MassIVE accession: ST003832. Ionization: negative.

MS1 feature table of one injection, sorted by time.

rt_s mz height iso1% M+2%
361 163.017 8.7e4 - -
361 226.013 6.8e4 - -
361 303.036 6.8e4 - -
361 163.080 5.5e4 - -
361 96.009 5.4e4 - -
361 398.058 4.9e4 - -
361 325.019 4.7e4 - -
361 361.040 4.2e4 - -
363 220.047 2.7e5 - -
363 141.020 1.8e5 - -
363 322.051 5.7e4 - -
363 112.004 5.5e4 - -
363 292.068 5.3e4 - -
363 210.983 5.2e4 - -
363 188.021 4.9e4 - -
363 153.067 4.6e4 - -
363 537.055 4.2e4 - -
363 401.102 3.8e4 - -
363 82.030 3.7e4 - -
364 408.048 3.7e5 - -
364 427.055 1.7e5 21 33
364 148.044 2.7e5 - -
364 357.057 1.9e5 - -
364 72.993 1.9e5 - -
364 191.011 1.9e5 - -
364 129.015 1.6e5 - -
364 406.044 1.4e5 - -
364 371.048 1.2e5 - -
364 407.029 1.1e5 - -
364 190.950 1.1e5 - -
364 405.030 9.7e4 - -
364 181.012 7.2e4 - -
364 397.009 6.1e4 - -
364 130.051 5.8e4 - -
364 268.046 4.9e4 - -
364 461.025 4.6e4 - -
364 238.979 4.2e4 - -
364 317.052 4.0e4 - -
364 424.055 4.0e4 - -
364 381.068 3.9e4 - -
364 237.026 3.7e4 - -
365 484.095 6.0e4 - -
366 408.060 3.0e5 - -
366 380.053 2.0e5 - -
366 313.005 7.4e4 - -
366 232.047 6.0e4 - -
366 374.067 4.4e4 - -
367 228.052 6.7e4 - -
367 191.092 6.2e4 - -
367 185.082 4.4e4 - -
367 229.083 4.3e4 - -
367 102.028 4.1e4 - -
367 388.022 4.1e4 - -
367 234.987 3.9e4 - -
368 343.030 6.4e4 - -
369 165.029 2.2e5 - -
369 217.036 1.2e5 - -
369 191.029 1.1e5 - -
369 336.035 6.9e4 - -
369 346.032 4.2e4 - -
369 514.106 3.8e4 - -
370 142.051 6.5e4 - -
370 100.986 5.3e4 - -
370 188.029 4.4e4 - -
370 208.047 4.1e4 - -
372 101.036 4.5e4 - -
372 173.069 3.7e4 - -
373 129.059 7.5e4 - -
373 128.982 4.9e4 - -
373 112.999 4.0e4 - -
375 338.046 8.0e4 - -
376 409.066 3.7e4 - -
378 315.034 4.8e4 - -
378 129.026 3.7e4 - -
379 163.080 6.6e4 - -
379 157.051 4.8e4 - -
379 189.022 3.9e4 - -
381 191.029 8.7e4 - -
381 191.013 8.2e4 - -
381 129.015 7.4e4 - -
381 683.115 6.3e4 40 -
381 391.054 3.7e4 - -
381 131.091 3.7e4 - -
381 122.024 3.6e4 - -
382 261.043 9.4e4 - -
382 382.053 8.9e4 - -
382 359.024 6.8e4 - -
382 206.067 6.3e4 - -
382 390.983 4.8e4 - -
382 127.999 4.7e4 - -
382 378.049 4.5e4 - -
382 869.151 4.3e4 - -
382 130.993 4.0e4 - -
384 143.035 5.1e4 - -
384 172.958 4.9e4 - -
384 174.041 4.0e4 - -
385 163.080 7.3e4 - -
385 233.155 6.2e4 - -
385 423.040 6.2e4 - -
385 112.999 4.4e4 - -
